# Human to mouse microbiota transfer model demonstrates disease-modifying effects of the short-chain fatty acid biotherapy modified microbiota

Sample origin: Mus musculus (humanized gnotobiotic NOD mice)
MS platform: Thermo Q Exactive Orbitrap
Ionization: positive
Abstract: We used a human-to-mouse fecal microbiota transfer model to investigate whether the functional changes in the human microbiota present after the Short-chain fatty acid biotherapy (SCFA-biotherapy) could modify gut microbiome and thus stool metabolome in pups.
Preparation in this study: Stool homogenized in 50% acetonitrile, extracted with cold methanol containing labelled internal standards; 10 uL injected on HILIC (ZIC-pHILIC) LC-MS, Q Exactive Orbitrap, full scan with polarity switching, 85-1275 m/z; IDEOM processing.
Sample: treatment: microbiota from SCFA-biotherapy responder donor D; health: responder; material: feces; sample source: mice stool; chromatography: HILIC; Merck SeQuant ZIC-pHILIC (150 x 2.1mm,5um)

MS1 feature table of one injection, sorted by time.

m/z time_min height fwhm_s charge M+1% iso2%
166.0867 6.03 1.0e6 67 - - -
300.1574 6.03 9.7e5 37 - - -
243.0869 6.05 4.5e6 36 - - -
563.1379 6.05 3.9e6 31 - - -
225.1236 6.05 3.4e6 55 - - -
296.1127 6.05 2.7e6 34 - - -
225.0763 6.05 2.4e6 66 - - -
130.0865 6.05 2.1e6 55 - - -
222.0767 6.05 2.0e6 89 - - -
216.1235 6.05 1.9e6 42 - - -
354.1546 6.05 1.9e6 15 - - -
211.1082 6.05 1.8e6 36 - - -
285.0761 6.05 1.8e6 43 - - -
234.0770 6.05 1.6e6 40 - - -
260.1133 6.05 1.6e6 63 - - -
314.1229 6.05 1.2e6 56 - - -
229.1186 6.05 1.2e6 70 - - -
409.1682 6.05 1.2e6 20 - - -
216.0872 6.05 1.1e6 96 - - -
286.1275 6.05 1.0e6 40 - - -
344.1323 6.05 9.9e5 28 - - -
312.1075 6.06 4.6e6 59 1 19 -
276.1083 6.06 1.0e6 37 - - -
348.1437 6.06 1.0e6 17 - - -
168.1136 6.08 1.4e6 35 - - -
473.2139 6.08 1.3e6 25 - - -
328.1382 6.08 1.1e6 25 - - -
227.0923 6.08 1.1e6 34 - - -
350.1559 6.08 1.0e6 34 - - -
266.1246 6.09 1.1e6 56 - - -
220.1184 6.09 1.1e6 63 - - -
104.0708 6.11 1.4e6 78 - - -
224.1285 6.11 1.1e6 43 - - -
199.0607 6.11 1.0e6 34 - - -
334.0900 6.11 9.6e5 44 - - -
294.0670 6.13 4.3e6 62 - - -
283.1413 6.13 3.9e6 68 - - -
118.0864 6.13 3.5e6 82 - - -
309.0375 6.13 3.3e6 34 1 21 -
174.1129 6.13 3.0e6 35 - - -
151.0968 6.13 3.0e6 32 - - -
172.0972 6.13 2.9e6 63 - - -
182.0813 6.13 2.3e6 87 - - -
334.1647 6.13 2.1e6 36 - - -
370.1497 6.13 1.6e6 36 - - -
168.1234 6.13 1.5e6 29 - - -
198.0767 6.13 1.5e6 45 - - -
141.1138 6.13 1.4e6 100 - - -
213.0751 6.13 1.2e6 37 - - -
213.0987 6.13 1.1e6 37 - - -
251.1265 6.13 9.8e5 58 - - -
365.1432 6.13 9.7e5 24 - - -
281.0920 6.14 2.0e6 55 - - -
190.0504 6.14 1.6e6 29 - - -
217.1187 6.14 1.2e6 25 - - -
564.1409 6.16 1.2e6 25 - - -
128.0709 6.16 1.0e6 74 - - -
270.0976 6.17 3.9e6 67 - - -
218.1029 6.17 1.6e6 81 - - -
310.1469 6.17 1.5e6 56 - - -
256.1297 6.17 1.2e6 37 - - -
248.1496 6.17 9.9e5 33 - - -
227.1029 6.19 4.2e6 93 - - -
156.0659 6.19 1.7e6 87 - - -
326.1597 6.19 1.6e6 32 - - -
214.1188 6.19 1.3e6 82 - - -
235.0604 6.20 2.1e6 30 - - -
174.0765 6.22 1.6e6 45 - - -
300.1436 6.22 1.2e6 28 - - -
207.0657 6.22 9.6e5 24 - - -
382.1491 6.23 4.5e6 54 - - -
169.0976 6.23 1.9e6 81 - - -
155.0818 6.23 1.7e6 87 - - -
255.0375 6.23 1.1e6 39 - - -
257.0711 6.26 2.4e6 53 - - -
199.1446 6.26 2.1e6 38 - - -
277.0476 6.26 1.1e6 54 - - -
285.1566 6.28 1.0e6 59 - - -
188.0923 6.32 1.6e6 74 - - -
127.0504 6.32 1.6e6 61 - - -
195.1232 6.47 1.7e6 9 - - -
613.2824 6.47 1.3e6 13 - - -
217.1550 6.49 2.0e6 8 - - -
188.1287 6.49 1.4e6 16 - - -
306.1486 6.52 4.8e6 13 1 16 -
300.1441 6.52 1.0e6 36 - - -
235.1195 6.55 2.4e6 66 - - -
192.1389 6.55 1.0e6 109 - - -
351.1678 6.55 9.8e5 41 - - -
325.1394 6.57 1.1e6 18 - - -
142.0866 6.58 2.9e6 86 - - -
130.1593 6.61 1.0e6 98 - - -
237.0872 6.63 1.1e6 83 - - -
186.0766 6.64 3.0e6 86 - - -
224.1034 6.67 3.9e6 83 - - -
158.0816 6.69 2.4e6 93 - - -
199.1083 6.69 1.7e6 79 - - -
161.1007 6.75 1.7e6 68 - - -
283.1080 6.78 1.2e6 51 - - -
134.0814 6.80 1.7e6 78 - - -
295.0806 6.84 1.7e6 41 - - -
124.0589 6.93 3.0e6 75 - - -
218.0929 6.93 2.0e6 48 - - -
128.9538 7.03 1.0e6 49 - - -
212.1040 7.12 1.6e6 84 - - -
276.1961 7.21 1.9e6 61 - - -
124.0396 7.32 2.0e6 46 - - -
462.2608 7.42 1.1e6 20 - - -
411.3306 7.44 1.0e6 24 - - -
119.0818 7.45 1.5e6 5 - - -
103.0867 7.45 1.4e6 6 - - -
146.9807 7.47 1.4e6 14 - - -
410.3270 7.48 3.5e6 26 - - -
310.2746 7.48 1.5e6 17 - - -
538.2825 7.48 1.2e6 8 - - -
144.9825 7.50 3.2e6 14 - - -
195.1233 7.50 9.8e5 14 - - -
651.3612 7.51 1.7e6 18 1 50 -
595.3477 7.53 4.1e6 7 1 30 -
231.1709 7.53 4.1e6 7 1 16 -
522.3554 7.53 2.5e6 10 - - -
524.3719 7.53 2.3e6 11 - - -
943.5257 7.53 1.6e6 6 1 48 -
586.3417 7.53 1.6e6 7 - - -
516.3005 7.53 1.4e6 14 - - -
245.1864 7.53 1.2e6 26 - - -
528.3824 7.53 1.2e6 5 - - -
348.1446 7.54 1.9e6 10 - - -
424.3069 7.54 1.5e6 10 - - -
274.1080 7.54 1.4e6 8 - - -
391.2851 7.54 1.2e6 13 - - -
358.1983 7.54 1.2e6 10 - - -
325.0920 7.54 1.0e6 5 - - -
568.3416 7.54 1.0e6 10 - - -
630.2989 7.56 5.1e6 5 1 33 -
362.2542 7.56 3.8e6 5 - - -
520.3386 7.56 3.7e6 10 1 43 -
217.1553 7.56 1.7e6 12 - - -
293.2113 7.56 1.3e6 5 - - -
621.3135 7.56 1.2e6 7 - - -
151.0969 7.56 1.2e6 5 - - -
327.2171 7.56 1.2e6 7 - - -
149.0748 7.56 1.1e6 6 - - -
281.0923 7.57 2.4e6 14 - - -
542.2713 7.57 2.0e6 10 - - -
453.8459 7.57 2.0e6 10 - - -
309.2066 7.57 1.8e6 10 - - -
291.1962 7.57 1.5e6 8 - - -
285.0762 7.57 1.5e6 13 - - -
219.0869 7.59 4.1e6 9 - - -
254.1506 7.59 2.9e6 8 - - -
477.1437 7.59 2.2e6 9 - - -
701.4946 7.59 2.0e6 10 - - -
351.1558 7.59 1.9e6 11 - - -
225.0764 7.59 1.7e6 14 - - -
355.1867 7.59 1.7e6 13 - - -
235.0607 7.59 1.4e6 6 - - -
549.3229 7.59 1.2e6 5 - - -
253.0713 7.60 3.8e6 10 - - -
447.1293 7.60 2.1e6 8 - - -
364.1392 7.60 2.1e6 8 - - -
334.1296 7.60 1.6e6 5 - - -
278.1023 7.60 1.6e6 44 - - -
450.1769 7.60 1.6e6 5 - - -
369.1664 7.60 1.4e6 8 - - -
389.1706 7.60 1.4e6 12 - - -
396.1292 7.60 1.3e6 35 - - -
771.2134 7.60 1.2e6 13 - - -
229.1443 7.60 1.0e6 5 - - -
279.1350 7.62 3.4e6 22 - - -
473.2142 7.62 3.0e6 6 - - -
354.1545 7.62 3.0e6 8 - - -
397.1132 7.62 2.5e6 34 - - -
296.1488 7.62 2.4e6 5 - - -
316.3217 7.62 2.4e6 7 - - -
362.1240 7.62 2.1e6 8 - - -
395.1816 7.62 1.7e6 17 - - -
301.1190 7.62 1.7e6 9 - - -
409.1643 7.62 1.7e6 12 - - -
169.0977 7.62 1.6e6 8 - - -
336.1447 7.62 1.6e6 14 - - -
482.3611 7.62 1.5e6 7 - - -
478.2931 7.62 1.5e6 6 - - -
276.0889 7.62 1.4e6 30 - - -
300.2901 7.62 1.3e6 28 - - -
320.1130 7.62 1.3e6 5 - - -
350.1237 7.62 1.3e6 24 - - -
327.1074 7.62 1.3e6 8 - - -
388.1607 7.62 1.2e6 5 - - -
394.1502 7.62 1.2e6 13 - - -
378.1187 7.62 1.2e6 9 - - -
294.0977 7.63 5.0e6 7 - - -
281.1499 7.63 5.0e6 13 - - -
326.2696 7.63 4.6e6 7 - - -
316.2852 7.63 4.4e6 9 - - -
310.1293 7.63 4.3e6 8 - - -
338.1359 7.63 4.0e6 5 - - -
248.1144 7.63 3.8e6 7 - - -
352.1383 7.63 3.7e6 8 - - -
287.1404 7.63 3.6e6 5 - - -
322.1427 7.63 3.6e6 4 - - -
323.1236 7.63 3.3e6 6 - - -
326.1589 7.63 3.1e6 6 - - -
268.1305 7.63 3.1e6 7 - - -
266.1248 7.63 3.1e6 6 - - -
456.3320 7.63 3.1e6 5 - - -
168.1137 7.63 3.0e6 5 - - -
243.0869 7.63 2.9e6 23 - - -
155.0819 7.63 2.8e6 6 - - -
282.1329 7.63 2.5e6 57 - - -
280.1177 7.63 2.5e6 7 - - -
196.1340 7.63 2.1e6 5 - - -
306.1335 7.63 2.0e6 9 - - -
414.3220 7.63 2.0e6 4 - - -
308.2591 7.63 1.9e6 8 - - -
520.2811 7.63 1.9e6 7 - - -
347.1609 7.63 1.8e6 7 - - -
333.1451 7.63 1.8e6 10 - - -
401.2075 7.63 1.5e6 15 - - -
283.1288 7.63 1.5e6 26 - - -
360.2750 7.63 1.5e6 12 - - -
322.1773 7.63 1.5e6 7 - - -
246.1132 7.63 1.4e6 7 - - -
512.2040 7.63 1.4e6 10 - - -
286.1284 7.63 1.4e6 22 - - -
356.1340 7.63 1.4e6 20 - - -
405.1671 7.63 1.4e6 5 - - -
553.2959 7.63 1.4e6 11 - - -
332.1988 7.63 1.4e6 5 - - -
198.1132 7.63 1.4e6 19 - - -
329.1348 7.63 1.3e6 5 - - -
480.3090 7.63 1.3e6 9 - - -
400.2478 7.63 1.3e6 5 - - -
298.1781 7.63 1.3e6 12 - - -
368.1336 7.63 1.3e6 59 - - -
336.1929 7.63 1.2e6 12 - - -
366.1554 7.63 1.2e6 14 - - -
278.1245 7.63 1.2e6 4 - - -
330.1175 7.63 1.2e6 9 - - -
343.1298 7.63 1.2e6 12 - - -
415.1876 7.63 1.2e6 5 - - -
270.1464 7.63 1.1e6 9 - - -
306.0979 7.63 1.0e6 9 - - -
319.1662 7.63 9.9e5 9 - - -
639.3250 7.65 5.2e6 10 1 43 -
260.1287 7.65 5.1e6 5 - - -
297.1815 7.65 4.8e6 6 - - -
324.1433 7.65 4.6e6 11 - - -
237.1241 7.65 4.6e6 8 - - -
295.1654 7.65 4.2e6 15 - - -
210.1134 7.65 4.2e6 8 - - -
541.2668 7.65 3.6e6 5 - - -
336.2543 7.65 3.6e6 5 - - -
263.1393 7.65 3.5e6 9 - - -
468.3072 7.65 3.4e6 5 - - -
391.2086 7.65 3.2e6 11 - - -
323.1599 7.65 3.2e6 8 - - -
425.1929 7.65 3.1e6 9 - - -
239.1396 7.65 3.1e6 12 - - -
340.1379 7.65 3.0e6 17 - - -
334.2380 7.65 3.0e6 7 - - -
329.1143 7.65 3.0e6 8 - - -
270.1335 7.65 2.8e6 25 - - -
337.1759 7.65 2.8e6 8 - - -
298.0971 7.65 2.6e6 7 - - -
206.1183 7.65 2.5e6 6 - - -
359.2303 7.65 2.4e6 7 - - -
211.1083 7.65 2.4e6 8 - - -
452.3137 7.65 2.3e6 5 - - -
254.1390 7.65 2.3e6 9 - - -
188.1289 7.65 2.3e6 4 - - -
220.0978 7.65 2.3e6 10 - - -
361.1395 7.65 2.2e6 9 - - -
349.1761 7.65 2.2e6 9 - - -
466.2915 7.65 2.2e6 4 - - -
243.0983 7.65 2.1e6 8 - - -
184.1086 7.65 2.1e6 6 - - -
316.1390 7.65 2.1e6 11 - - -
276.1230 7.65 2.1e6 28 - - -
432.2436 7.65 2.0e6 9 - - -
208.1339 7.65 2.0e6 5 - - -
153.0663 7.65 2.0e6 9 - - -
278.1392 7.65 1.9e6 8 - - -
308.1123 7.65 1.9e6 19 - - -
293.1499 7.65 1.9e6 9 - - -
250.1442 7.65 1.9e6 10 - - -
430.3173 7.65 1.9e6 6 - - -
277.1184 7.65 1.8e6 6 - - -
330.2644 7.65 1.8e6 7 - - -
234.1510 7.65 1.8e6 8 - - -
282.1819 7.65 1.7e6 4 - - -
312.1588 7.65 1.7e6 11 - - -
365.1711 7.65 1.7e6 8 - - -
432.3333 7.65 1.7e6 5 - - -
154.0869 7.65 1.7e6 14 - - -
305.1500 7.65 1.6e6 5 - - -
468.3362 7.65 1.6e6 5 - - -
366.2040 7.65 1.6e6 5 - - -
335.2344 7.65 1.6e6 4 - - -
398.2321 7.65 1.6e6 4 - - -
307.1660 7.65 1.6e6 11 - - -
400.2706 7.65 1.5e6 8 - - -
350.2086 7.65 1.5e6 8 - - -
428.3011 7.65 1.5e6 7 - - -
384.1652 7.65 1.4e6 9 - - -
393.1667 7.65 1.4e6 9 - - -
290.1389 7.65 1.4e6 7 - - -
479.2127 7.65 1.4e6 9 - - -
320.1622 7.65 1.4e6 4 - - -
448.2812 7.65 1.4e6 6 - - -
312.1934 7.65 1.3e6 24 - - -
378.2485 7.65 1.3e6 9 - - -
434.2573 7.65 1.3e6 6 - - -
304.1186 7.65 1.3e6 49 - - -
450.0829 7.65 1.3e6 5 - - -
332.2800 7.65 1.2e6 16 - - -
251.1395 7.65 1.2e6 15 - - -
272.1494 7.65 1.2e6 15 - - -
308.1494 7.65 1.2e6 8 - - -
329.1513 7.65 1.1e6 12 - - -
275.1395 7.65 1.1e6 8 - - -
543.2761 7.65 1.1e6 7 - - -
238.1441 7.65 1.0e6 6 - - -
299.1599 7.65 1.0e6 13 - - -
373.1752 7.65 9.8e5 7 - - -
384.2537 7.65 9.7e5 5 - - -
218.0824 7.65 9.6e5 13 - - -
443.1618 7.66 4.2e6 7 - - -
283.1657 7.66 4.0e6 7 - - -
252.1234 7.66 3.5e6 12 - - -
224.1287 7.66 3.0e6 7 - - -
325.1758 7.66 3.0e6 9 - - -
262.1078 7.66 2.7e6 9 - - -
264.1236 7.66 2.2e6 8 - - -
212.1284 7.66 2.0e6 7 - - -
336.2299 7.66 2.0e6 5 - - -
266.1393 7.66 1.9e6 11 - - -
549.2909 7.66 1.9e6 5 - - -
556.2984 7.66 1.8e6 9 - - -
350.1734 7.66 1.8e6 12 - - -
326.2091 7.66 1.7e6 11 - - -
273.1228 7.66 1.7e6 14 - - -
273.1819 7.66 1.7e6 7 - - -
304.1882 7.66 1.7e6 9 - - -
469.2100 7.66 1.7e6 9 - - -
261.1242 7.66 1.5e6 12 - - -
309.1800 7.66 1.5e6 14 - - -
326.1750 7.66 1.4e6 7 - - -
550.2949 7.66 1.3e6 8 - - -
200.1402 7.66 1.3e6 9 - - -
362.2082 7.66 1.2e6 15 - - -
396.1658 7.66 1.2e6 17 - - -
330.2041 7.66 1.2e6 8 - - -
535.2775 7.66 1.1e6 5 - - -
192.1026 7.66 1.0e6 8 - - -
172.0973 7.68 4.5e6 9 - - -
377.1926 7.68 4.3e6 8 1 31 -
325.1385 7.68 4.2e6 39 - - -
327.1545 7.68 3.9e6 9 - - -
174.1131 7.68 3.7e6 8 - - -
255.1342 7.68 3.6e6 25 - - -
341.1703 7.68 2.8e6 11 - - -
218.1393 7.68 2.6e6 9 - - -
292.1177 7.68 2.3e6 12 - - -
258.1458 7.68 2.1e6 10 - - -
353.1709 7.68 2.0e6 11 - - -
300.1929 7.68 2.0e6 7 - - -
363.1554 7.68 1.9e6 11 - - -
379.1509 7.68 1.9e6 10 - - -
133.1015 7.68 1.9e6 8 - - -
452.2409 7.68 1.7e6 6 - - -
274.1770 7.68 1.7e6 8 - - -
301.1035 7.68 1.6e6 4 - - -
238.0718 7.68 1.6e6 14 - - -
242.1394 7.68 1.4e6 8 - - -
190.0507 7.68 1.4e6 9 - - -
216.1026 7.68 1.4e6 6 - - -
381.1654 7.68 1.2e6 32 - - -
132.1022 7.68 1.2e6 9 - - -
235.1697 7.68 1.1e6 7 - - -
330.1539 7.68 1.0e6 29 - - -
331.1307 7.68 1.0e6 21 - - -
298.1419 7.68 1.0e6 10 - - -
302.1039 7.68 9.9e5 4 - - -
321.2175 7.69 3.6e6 10 - - -
248.0927 7.69 3.6e6 8 - - -
269.0663 7.69 3.4e6 5 - - -
226.1192 7.69 3.0e6 23 - - -
269.1747 7.69 2.9e6 5 - - -
335.1624 7.69 2.7e6 15 - - -
156.0660 7.69 2.6e6 8 - - -
317.1133 7.69 2.4e6 14 - - -
186.1133 7.69 2.3e6 34 - - -
253.1805 7.69 2.1e6 7 - - -
442.3170 7.69 1.9e6 7 - - -
367.1504 7.69 1.9e6 15 - - -
228.0695 7.69 1.7e6 10 - - -
297.1575 7.69 1.6e6 7 - - -
200.1291 7.69 1.4e6 8 - - -
248.1033 7.69 1.3e6 43 - - -
